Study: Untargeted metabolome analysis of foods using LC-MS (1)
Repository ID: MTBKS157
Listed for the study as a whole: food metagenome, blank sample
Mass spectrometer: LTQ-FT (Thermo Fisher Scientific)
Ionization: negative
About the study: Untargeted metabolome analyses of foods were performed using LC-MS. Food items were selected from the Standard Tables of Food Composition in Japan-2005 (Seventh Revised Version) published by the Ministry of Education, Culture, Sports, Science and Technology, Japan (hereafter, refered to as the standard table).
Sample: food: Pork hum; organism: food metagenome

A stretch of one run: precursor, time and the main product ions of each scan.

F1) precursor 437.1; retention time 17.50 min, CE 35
strong (>30%): 401.1
medium (5-30%): 256.9 259.1 339.3 341.0 346.2 369.3 377.0 390.9 399.1

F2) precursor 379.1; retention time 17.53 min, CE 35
strong (>30%): 343.2

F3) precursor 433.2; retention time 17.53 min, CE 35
strong (>30%): 343.2
medium (5-30%): 397.1

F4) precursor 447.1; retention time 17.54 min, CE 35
strong (>30%): 401.2

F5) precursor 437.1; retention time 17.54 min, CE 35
strong (>30%): 254.9 347.0 391.1 399.0 401.1 419.0
medium (5-30%): 256.8 339.2 344.0 368.9

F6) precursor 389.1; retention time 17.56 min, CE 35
strong (>30%): 343.1

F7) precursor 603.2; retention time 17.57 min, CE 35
strong (>30%): 259.1 505.3
medium (5-30%): 240.9 556.9 565.0 585.3
weak (<5%): 567.0

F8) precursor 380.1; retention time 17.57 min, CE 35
strong (>30%): 343.3 344.3
weak (<5%): 322.2

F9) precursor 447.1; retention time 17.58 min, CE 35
strong (>30%): 401.1

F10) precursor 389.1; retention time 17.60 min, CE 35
strong (>30%): 343.1
medium (5-30%): 371.0
weak (<5%): 315.0

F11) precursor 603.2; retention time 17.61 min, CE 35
strong (>30%): 259.1 505.3
medium (5-30%): 241.0 566.7 585.3

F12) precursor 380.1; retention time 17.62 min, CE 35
strong (>30%): 344.2
medium (5-30%): 343.2

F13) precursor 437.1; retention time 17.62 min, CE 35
strong (>30%): 401.1 419.1
medium (5-30%): 255.0 256.8 280.9 347.1 369.2 390.9 398.3 399.0

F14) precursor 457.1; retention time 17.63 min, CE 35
strong (>30%): 411.1
medium (5-30%): 247.2 275.1 337.0 343.2 344.3 367.2 385.1 421.0 439.1

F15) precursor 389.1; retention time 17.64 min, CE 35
strong (>30%): 343.2

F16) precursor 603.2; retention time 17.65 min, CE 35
strong (>30%): 259.0 505.2
medium (5-30%): 565.3 585.2

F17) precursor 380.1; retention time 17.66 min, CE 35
strong (>30%): 343.2 344.1
medium (5-30%): 322.2

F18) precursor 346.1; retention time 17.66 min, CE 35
strong (>30%): 211.0 225.2
medium (5-30%): 151.0 160.9 179.0 180.0 181.0 226.1 242.1 328.0

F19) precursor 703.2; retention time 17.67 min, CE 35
strong (>30%): 667.4

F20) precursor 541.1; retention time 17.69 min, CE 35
strong (>30%): 505.2

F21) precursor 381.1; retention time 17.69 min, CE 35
strong (>30%): 343.1
medium (5-30%): 344.2 345.2

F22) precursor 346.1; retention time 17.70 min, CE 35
strong (>30%): 211.0
medium (5-30%): 181.2 193.1 242.0 260.6 300.1 328.1
weak (<5%): 133.1

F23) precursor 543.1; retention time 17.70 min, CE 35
strong (>30%): 505.2 506.2
medium (5-30%): 507.3

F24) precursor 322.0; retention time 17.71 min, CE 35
strong (>30%): 211.0

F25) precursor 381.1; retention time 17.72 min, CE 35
strong (>30%): 343.1
medium (5-30%): 344.2 345.2

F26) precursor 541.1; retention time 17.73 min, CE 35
strong (>30%): 505.2

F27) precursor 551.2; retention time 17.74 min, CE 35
strong (>30%): 505.2
weak (<5%): 461.0

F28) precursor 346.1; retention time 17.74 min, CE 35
strong (>30%): 210.9
medium (5-30%): 151.0 179.1 193.0 225.1 242.2
weak (<5%): 180.9 328.1

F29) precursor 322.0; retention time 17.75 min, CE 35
strong (>30%): 211.0

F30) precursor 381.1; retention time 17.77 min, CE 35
strong (>30%): 343.2
medium (5-30%): 344.2 345.3

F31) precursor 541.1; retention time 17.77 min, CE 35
strong (>30%): 505.2

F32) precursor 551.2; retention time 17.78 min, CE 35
strong (>30%): 505.3

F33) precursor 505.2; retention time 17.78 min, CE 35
strong (>30%): 161.0 179.0 221.1 325.2 459.1
medium (5-30%): 263.0 280.8 323.1 343.2 469.0

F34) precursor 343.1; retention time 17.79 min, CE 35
strong (>30%): 179.0 180.0
medium (5-30%): 113.0 114.0 119.0 130.9 143.1 143.9 161.0
weak (<5%): 162.1

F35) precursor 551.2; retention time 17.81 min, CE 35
strong (>30%): 505.3

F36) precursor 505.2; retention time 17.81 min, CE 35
strong (>30%): 160.9 179.0 221.1 325.3 459.1
medium (5-30%): 263.1 280.9 323.1 343.1 469.1

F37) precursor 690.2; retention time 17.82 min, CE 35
strong (>30%): 346.1

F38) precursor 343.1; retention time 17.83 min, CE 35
strong (>30%): 179.0 179.9
medium (5-30%): 101.0 113.0 119.0 130.9 142.9 144.0 161.1 162.1

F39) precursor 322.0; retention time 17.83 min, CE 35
strong (>30%): 211.0

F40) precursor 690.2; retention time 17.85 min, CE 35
strong (>30%): 346.1

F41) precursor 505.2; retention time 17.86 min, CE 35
strong (>30%): 161.0 178.9 221.0 325.2 459.1
medium (5-30%): 262.8 280.4 281.1 323.2 343.2

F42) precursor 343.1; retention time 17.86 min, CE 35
strong (>30%): 178.9 180.0
medium (5-30%): 113.0 119.0 142.9 161.0 162.0
weak (<5%): 101.0 120.0 131.0

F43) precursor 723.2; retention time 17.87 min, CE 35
strong (>30%): 379.0 677.1 687.1 704.9
medium (5-30%): 397.1 505.4 611.2 612.8 632.9 685.0

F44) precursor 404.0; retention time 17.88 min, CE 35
strong (>30%): 346.2
medium (5-30%): 368.1

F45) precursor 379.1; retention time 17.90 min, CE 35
strong (>30%): 343.2

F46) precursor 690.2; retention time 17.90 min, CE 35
strong (>30%): 346.1

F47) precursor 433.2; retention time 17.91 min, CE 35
strong (>30%): 343.2
weak (<5%): 397.1

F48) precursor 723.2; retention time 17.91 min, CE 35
strong (>30%): 379.2 685.2
medium (5-30%): 307.1 361.3 378.5 382.3 505.1 602.4 677.1 705.8

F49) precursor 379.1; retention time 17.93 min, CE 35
strong (>30%): 343.2

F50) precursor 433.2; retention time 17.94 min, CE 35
strong (>30%): 343.1
weak (<5%): 397.1

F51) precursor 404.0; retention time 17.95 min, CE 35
strong (>30%): 346.1
medium (5-30%): 368.0

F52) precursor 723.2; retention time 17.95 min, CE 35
strong (>30%): 379.0 687.1
medium (5-30%): 361.2 471.3 525.1 541.0 543.5 633.0 677.2
weak (<5%): 481.4

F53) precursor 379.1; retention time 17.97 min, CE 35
strong (>30%): 343.1

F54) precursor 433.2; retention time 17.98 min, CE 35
strong (>30%): 343.3

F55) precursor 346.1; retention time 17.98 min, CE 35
strong (>30%): 211.0
medium (5-30%): 151.0 212.1
weak (<5%): 193.0

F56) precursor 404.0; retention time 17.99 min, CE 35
strong (>30%): 346.1
medium (5-30%): 368.1

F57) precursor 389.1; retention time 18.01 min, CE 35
strong (>30%): 343.1

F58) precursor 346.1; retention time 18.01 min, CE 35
strong (>30%): 211.0
medium (5-30%): 150.9 192.9 212.0

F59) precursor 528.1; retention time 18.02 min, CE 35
strong (>30%): 346.2

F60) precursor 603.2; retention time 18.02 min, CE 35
strong (>30%): 259.0 505.2
medium (5-30%): 346.3 567.2 585.3
